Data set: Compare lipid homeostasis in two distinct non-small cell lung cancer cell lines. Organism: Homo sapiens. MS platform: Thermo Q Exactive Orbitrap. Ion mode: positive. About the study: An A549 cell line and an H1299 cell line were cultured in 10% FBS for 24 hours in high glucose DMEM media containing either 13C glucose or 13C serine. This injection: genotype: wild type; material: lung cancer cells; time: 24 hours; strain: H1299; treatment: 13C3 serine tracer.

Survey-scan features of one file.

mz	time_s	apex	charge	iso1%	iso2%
816.7049	910	1.1e6	-	-	-
916.6801	910	9.9e5	1	64	-
823.6672	910	3.9e5	1	39	-
984.8873	910	2.7e5	1	35	-
732.5904	910	2.3e5	1	49	-
828.6392	910	2.2e5	1	53	-
614.5361	911	1.6e5	-	-	-
827.6372	911	2.2e5	-	-	-
968.7115	911	2.0e5	1	72	-
978.7734	912	2.4e5	1	49	-
864.8025	912	1.6e5	-	-	-
830.6043	912	1.2e6	1	51	17
667.5273	912	4.5e5	1	48	-
827.7013	913	8.3e5	1	56	62
634.6138	913	8.0e5	1	47	-
616.6030	913	8.0e5	1	52	-
645.5458	913	3.0e5	1	54	-
918.6955	913	1.4e6	1	59	-
552.5717	913	2.5e5	-	-	-
940.6773	913	2.2e5	1	45	-
852.5864	913	2.0e5	1	67	-
772.6670	913	1.7e5	1	76	-
601.4864	914	7.7e5	-	-	-
712.5880	914	1.5e5	-	-	-
693.5430	914	6.1e5	1	48	-
671.5613	914	5.8e5	1	44	-
651.5329	914	4.6e5	-	-	-
670.5773	914	3.6e5	1	44	-
535.5452	915	6.1e5	1	42	-
566.5227	915	3.6e5	-	-	-
611.5399	915	2.7e5	1	37	-
920.7017	915	2.7e5	-	-	-
601.5599	915	2.6e5	-	-	-
891.6643	915	2.3e5	-	-	-
982.8808	915	8.9e5	-	-	-
605.5121	915	2.2e5	1	42	-
814.6691	915	1.5e5	-	-	-
549.5243	916	1.5e5	-	-	-
808.5853	916	1.5e5	-	-	-
780.5887	916	4.8e5	1	48	-
890.6622	916	3.7e5	-	-	-
790.6255	916	1.7e5	-	-	-
567.5355	917	1.8e5	1	58	-
1010.7489	917	1.6e5	-	-	-
710.7023	917	1.5e5	-	-	-
988.7671	917	3.8e5	1	74	59
752.7130	917	2.0e5	-	-	-
983.8840	918	6.4e5	-	-	-
961.8994	919	2.0e5	-	-	-
1164.8354	919	1.8e5	1	74	56
871.7431	919	1.6e5	-	-	-
870.6862	920	5.2e5	-	-	-
830.6638	921	7.4e5	1	54	14
692.6552	921	7.7e5	1	41	9
596.6064	921	2.1e5	-	-	-
838.6691	921	1.6e5	1	66	-
655.5664	922	2.0e5	1	47	-
802.6677	922	1.9e5	-	-	-
639.5921	922	1.6e5	-	-	-
838.7867	922	1.5e5	-	-	-
609.5450	922	1.5e5	-	-	-
650.6448	923	1.3e6	1	60	75
634.6404	923	1.1e6	1	40	8
876.6844	923	3.9e5	-	-	-
850.6532	923	2.4e5	1	71	81
719.5584	923	2.3e5	1	55	-
1648.3785	923	2.1e5	1	93	60
876.6519	923	1.5e5	-	-	-
620.5976	923	6.3e5	1	41	-
592.5384	923	5.8e5	-	-	-
760.6223	923	3.8e5	1	56	37
785.6253	923	3.3e5	1	37	-
832.6224	923	2.4e5	-	-	-
892.6395	923	2.4e5	1	80	-
766.6564	923	1.5e5	-	-	-
630.5972	924	1.1e6	-	-	-
652.5328	924	4.8e5	-	-	-
908.8527	924	6.1e5	-	-	-
800.6536	925	1.5e6	1	45	-
591.5350	925	1.3e6	-	-	-
595.5600	925	1.1e6	-	-	-
784.6222	925	5.8e5	-	-	-
697.5761	925	1.9e5	1	64	-
643.6033	925	1.5e5	-	-	-
840.7201	925	1.5e6	1	41	-
646.5795	925	1.4e6	1	48	12
838.7135	925	1.2e6	1	81	-
680.6128	925	5.8e5	-	-	-
798.6356	925	3.3e5	1	52	-
635.5517	925	2.6e5	-	-	-
702.5487	925	2.4e5	1	68	-
653.5361	925	2.2e5	-	-	-
694.5171	925	1.9e5	-	-	-
946.7175	925	1.5e5	-	-	-
718.5608	925	1.5e5	-	-	-
820.7022	926	3.9e5	-	-	-
864.6843	926	1.7e5	-	-	-
822.7095	926	5.0e5	1	51	-
860.6955	926	4.9e5	1	83	-
821.7058	926	3.4e5	-	-	-
662.6447	926	2.8e5	1	39	-
808.6580	926	1.7e5	1	68	-
862.7020	927	5.4e5	1	50	-
944.7112	927	5.9e5	1	61	-
754.6922	927	5.4e5	-	-	-
907.7735	927	4.5e5	1	66	-
684.6502	928	5.2e5	1	55	-
817.6539	928	4.3e5	-	-	-
654.6399	928	2.7e5	-	-	-
858.6383	928	2.3e5	1	55	-
575.5014	928	3.0e5	1	39	-
856.6796	929	1.0e6	1	57	17
824.6976	930	1.8e5	-	-	-
911.8045	930	2.5e5	1	73	-
755.6956	930	2.5e5	-	-	-
874.6689	930	1.6e5	-	-	-
578.5872	931	6.2e5	1	41	-
561.5606	931	6.2e5	1	40	-
824.6512	931	5.7e5	1	53	-
1517.4220	931	1.6e5	1	107	-
657.5423	932	1.8e5	1	54	-
652.5877	932	8.6e5	1	46	11
804.6758	932	6.2e5	1	24	-
643.5875	932	1.8e5	-	-	-
965.9664	932	1.6e5	-	-	-
606.6094	933	8.8e5	1	37	-
624.6201	933	7.9e5	1	35	-
644.5954	933	3.5e5	1	57	48
751.5638	933	2.3e5	1	55	-
669.5427	933	1.7e5	-	-	-
647.5613	933	1.5e5	-	-	-
895.6413	933	3.1e5	1	80	55
834.6373	934	8.9e5	1	53	22
617.5505	934	4.5e5	1	40	-
856.6199	934	1.7e5	1	62	-
793.7113	935	1.3e6	1	32	8
693.6281	935	3.9e5	1	49	-
619.6516	935	3.5e5	1	49	-
1332.3211	935	1.9e5	1	91	-
882.6950	935	2.3e5	-	-	-
735.6137	935	1.4e5	-	-	-
676.6480	936	5.4e5	-	-	-
797.6636	936	2.5e5	-	-	-
713.7258	936	2.5e5	1	39	-
995.7302	936	2.0e5	-	-	-
570.5458	936	1.6e5	-	-	-
653.6613	936	1.6e5	-	-	-
628.5513	937	1.0e6	-	-	-
534.3258	937	2.0e5	2	73	-
811.7584	937	1.7e5	-	-	-
553.5190	937	1.5e5	-	-	-
1327.2851	937	1.8e5	1	61	-
866.7242	937	1.6e5	1	62	-
841.7157	938	1.4e6	1	69	64
994.7266	938	2.4e5	-	-	-
679.4306	939	1.6e5	-	-	-
863.6974	939	1.4e5	1	72	-
906.2597	939	1.5e6	1	78	59
876.6840	939	6.1e5	1	54	-
814.7131	939	5.0e5	-	-	-
828.6844	940	1.3e6	1	57	16
824.6145	940	3.0e5	1	59	-
961.9529	940	1.5e5	-	-	-
597.5453	941	5.0e5	1	40	-
949.9128	941	2.8e5	-	-	-
948.9096	941	2.2e5	-	-	-
804.7076	941	1.8e5	-	-	-
953.9260	941	1.8e5	-	-	-
818.6642	941	7.0e5	1	62	-
1002.7824	941	5.1e5	1	69	56
635.5012	941	2.4e5	1	36	-
1024.7644	942	2.0e5	1	73	47
970.7270	942	1.5e5	1	75	-
947.9059	942	2.7e5	-	-	-
906.6959	942	2.6e5	1	77	-
826.6207	942	1.7e5	-	-	-
604.5360	944	8.0e5	-	-	-
950.9160	944	2.3e5	-	-	-
810.6381	944	2.1e5	1	53	-
753.4284	944	4.6e5	1	40	-
902.7013	944	4.5e5	1	64	-
850.6305	944	3.1e5	1	73	103
780.6262	944	1.9e5	-	-	-
690.6033	945	1.2e6	1	46	-
846.6725	945	2.7e5	-	-	-
695.5586	945	2.3e5	1	53	-
882.8844	945	1.6e5	-	-	-
706.6706	945	2.4e5	1	51	-
879.8744	946	3.0e5	1	66	-
673.5766	946	1.9e5	1	56	-
631.5664	946	1.1e6	1	37	9
866.8318	946	7.4e5	-	-	-
872.8509	946	7.1e5	-	-	-
866.6615	946	7.1e5	1	55	-
828.7197	946	5.2e5	-	-	-
896.7554	946	4.3e5	-	-	-
951.9193	946	3.0e5	1	58	-
808.7031	946	2.5e5	-	-	-
653.5488	946	2.4e5	1	50	-
704.6334	946	2.2e5	-	-	-
945.8991	946	2.0e5	1	91	-
892.8336	946	1.4e5	1	73	-
852.6845	947	1.3e6	1	57	-
699.6781	947	1.2e6	1	51	-
848.6971	947	3.2e5	1	69	80
847.6753	947	2.6e5	-	-	-
963.9593	947	1.5e5	1	96	-
883.8878	947	1.8e5	1	85	-
826.7138	948	6.5e5	1	69	-
809.7065	948	1.9e5	-	-	-
927.8018	948	1.9e5	-	-	-
810.7094	948	1.6e5	-	-	-
876.6484	948	1.5e5	-	-	-
634.6134	949	4.1e5	1	42	-
897.7587	949	2.3e5	-	-	-
881.8814	949	2.1e5	-	-	-
623.5610	949	7.3e5	1	48	-
656.6337	949	2.2e5	-	-	-
864.8242	950	1.1e6	-	-	-
661.5167	950	3.1e5	-	-	-
674.6447	950	2.9e5	1	51	-
656.5694	950	2.7e5	-	-	-
670.5772	950	2.5e5	1	59	-
855.7942	950	7.1e5	-	-	-
875.8610	950	5.9e5	1	67	76
937.8368	951	2.4e5	-	-	-
900.6832	951	1.9e5	1	47	-
858.8043	952	1.1e6	-	-	-
790.6688	952	2.1e5	1	57	-
868.7769	952	1.7e5	-	-	-
932.8213	952	1.6e5	-	-	-
626.6356	952	1.6e5	-	-	-
871.8475	952	1.0e6	-	-	-
856.7975	952	7.6e5	-	-	-
655.5662	952	6.2e5	-	-	-
874.8575	952	5.6e5	-	-	-
853.7260	952	4.5e5	1	51	24
624.6290	952	3.8e5	1	49	-
676.6613	952	3.7e5	1	42	-
856.7366	952	2.6e5	1	74	-
933.8242	952	2.4e5	-	-	-
677.5477	952	1.8e5	1	51	-
632.6350	952	1.7e5	1	59	-
865.7672	952	1.6e5	-	-	-
857.8009	953	1.2e6	-	-	-
867.8348	953	9.1e5	1	79	106
925.7966	953	4.9e5	1	69	-
878.8710	953	2.6e5	-	-	-
589.5555	953	2.3e5	1	51	-
866.7692	953	1.9e5	-	-	-
537.5353	953	1.8e5	-	-	-
864.7638	953	1.7e5	-	-	-
822.6741	953	1.4e6	1	53	15
865.8276	953	1.2e6	-	-	-
922.7880	953	4.3e5	-	-	-
935.8657	953	3.5e5	1	59	-
870.7387	953	3.0e5	-	-	-
698.6657	953	2.7e5	-	-	-
873.8542	954	8.1e5	-	-	-
934.8272	954	2.3e5	-	-	-
931.8182	954	1.6e5	-	-	-
930.8491	954	1.2e6	1	64	-
952.8337	954	6.9e5	1	72	-
874.6300	954	5.3e5	1	53	56
607.5666	954	3.2e5	1	55	-
935.8301	954	2.8e5	1	75	-
668.6553	955	4.9e5	1	48	25
816.6846	955	2.8e5	-	-	-
892.6770	956	1.4e6	1	55	11
754.6922	956	5.4e5	1	51	-
648.5930	956	4.2e5	1	45	-
854.6996	956	3.2e5	1	57	-
923.7913	956	2.7e5	1	50	-
666.6387	956	1.8e5	-	-	-
654.5670	956	1.5e5	-	-	-
652.6514	957	1.1e6	1	39	9
650.6465	957	2.9e5	-	-	-
950.6354	957	1.9e5	-	-	-
651.6485	958	5.2e5	-	-	-
674.6302	958	2.0e5	1	39	-
846.2936	958	7.7e5	1	65	53
646.5768	958	3.0e5	1	42	-
878.6650	959	4.7e5	1	81	95
620.6250	959	4.0e5	1	34	-
649.5768	959	2.2e5	1	46	-
618.6184	959	9.8e5	1	57	-
671.5585	959	9.7e5	1	47	10
638.6357	959	4.1e5	1	35	-
919.6976	959	2.8e5	-	-	-
692.6339	959	2.3e5	1	51	-
658.6080	959	2.3e5	1	47	-
1371.9345	959	1.7e5	1	91	44
871.7415	959	1.7e5	-	-	-
636.6291	960	9.5e5	1	57	-
672.5924	960	7.3e5	1	45	-
904.7159	960	2.0e5	1	64	-
679.5637	960	5.9e5	1	46	-
716.6189	961	1.1e6	1	47	15
639.5713	961	2.7e5	1	45	-
944.7111	961	1.1e6	1	65	-
548.5402	961	3.0e5	1	47	-
721.5736	961	2.3e5	1	51	-
918.6941	962	4.4e5	-	-	-
1224.9357	962	1.5e5	-	-	-
742.6499	962	1.5e5	-	-	-
829.7161	963	5.4e5	1	61	56
551.5400	963	3.4e5	1	43	-
569.5503	963	3.0e5	1	39	-
981.8683	964	4.1e5	-	-	-
820.7293	964	3.2e5	1	29	-
644.6340	964	2.5e5	-	-	-
663.6480	964	2.2e5	-	-	-
624.5926	964	1.7e5	1	42	-
894.6957	964	1.3e6	1	53	-
946.7264	964	8.5e5	1	61	19
1351.3748	964	7.6e5	1	105	79
662.6444	964	3.0e5	-	-	-
664.6513	964	2.4e5	1	46	-
646.6408	964	2.0e5	1	46	-
916.6773	964	1.9e5	1	60	-
645.6376	964	1.8e5	-	-	-
800.6979	964	1.6e5	1	57	-
699.5935	965	2.0e5	-	-	-
1350.3741	965	5.5e5	-	-	-
685.6344	965	2.0e5	1	66	-
787.6410	966	2.1e5	1	37	-
769.6743	966	4.0e5	-	-	-
816.6489	966	1.9e5	-	-	-
980.8649	967	5.6e5	-	-	-
942.6928	967	4.7e5	-	-	-
786.6377	967	4.1e5	-	-	-
665.5695	967	2.4e5	-	-	-
923.7207	967	1.5e5	-	-	-
892.7394	967	1.5e5	1	62	-
817.6527	968	1.7e5	-	-	-
943.6962	969	2.8e5	-	-	-
683.5976	969	2.7e5	1	45	-
566.5868	969	1.7e5	1	47	-
549.5606	969	4.0e5	1	40	-
628.5876	969	1.4e5	1	41	-
593.5506	970	1.8e5	1	50	-
674.6084	971	1.4e6	1	47	13
720.6867	971	2.8e5	1	53	-
1398.9535	971	1.6e5	-	-	-
742.6348	972	3.9e5	1	50	-
573.4878	972	1.8e5	-	-	-
1397.9504	973	2.3e5	-	-	-
812.6534	973	1.9e5	-	-	-
840.7291	975	8.7e5	1	65	80
858.6950	975	5.3e5	1	56	16
862.7108	975	4.2e5	1	75	90
822.7185	975	3.2e5	1	69	92
996.7426	975	2.8e5	1	79	24
692.6189	975	1.9e5	1	46	-
880.7161	976	3.6e5	1	57	15
854.6651	976	1.6e5	1	64	72
962.9117	976	4.3e5	-	-	-
829.6878	976	2.3e5	-	-	-
1214.8967	976	1.5e5	-	-	-
541.5067	977	1.9e5	-	-	-
558.5092	977	1.6e5	-	-	-
654.6032	977	2.6e5	1	45	-
619.5657	977	1.6e5	1	44	-
828.6846	978	4.4e5	-	-	-
972.7421	978	7.4e5	1	60	-
648.6288	978	5.6e5	1	43	-
540.5034	978	4.7e5	-	-	-
621.6291	978	3.7e5	1	40	-
806.6683	978	3.6e5	1	64	-
980.2788	979	8.3e5	1	90	77
784.7338	980	1.3e6	-	-	-
974.7485	980	1.6e5	-	-	-
963.9153	980	2.9e5	-	-	-
1347.9337	980	1.6e5	1	73	46
815.7498	981	1.6e5	-	-	-
712.6814	981	4.1e5	1	46	13
638.6445	981	1.8e5	1	47	-
700.6240	981	1.6e5	-	-	-
826.6659	982	1.7e5	-	-	-
805.6874	982	7.9e5	1	27	-
682.6707	984	2.9e5	1	53	-
884.7107	984	8.6e5	1	58	19
896.7551	985	4.6e5	1	60	19
852.6820	987	4.0e5	1	54	-
864.8018	987	2.3e5	-	-	-
633.5821	987	1.7e5	1	45	-
673.6298	988	1.3e6	-	-	-
1423.9657	988	2.0e5	1	86	51
744.5923	989	1.7e5	1	47	-
926.8024	989	1.7e5	-	-	-
624.5708	991	6.6e5	1	56	-
1373.9497	991	4.9e5	1	89	41
810.7549	991	4.5e5	-	-	-
547.4720	991	3.1e5	1	39	-
922.7266	992	8.6e5	1	61	-
1396.9351	992	2.5e5	1	55	20
1390.9763	992	2.0e5	1	72	-
556.5299	992	9.9e5	1	37	8
698.6420	993	1.5e5	-	-	-
678.6668	993	8.2e5	1	38	9
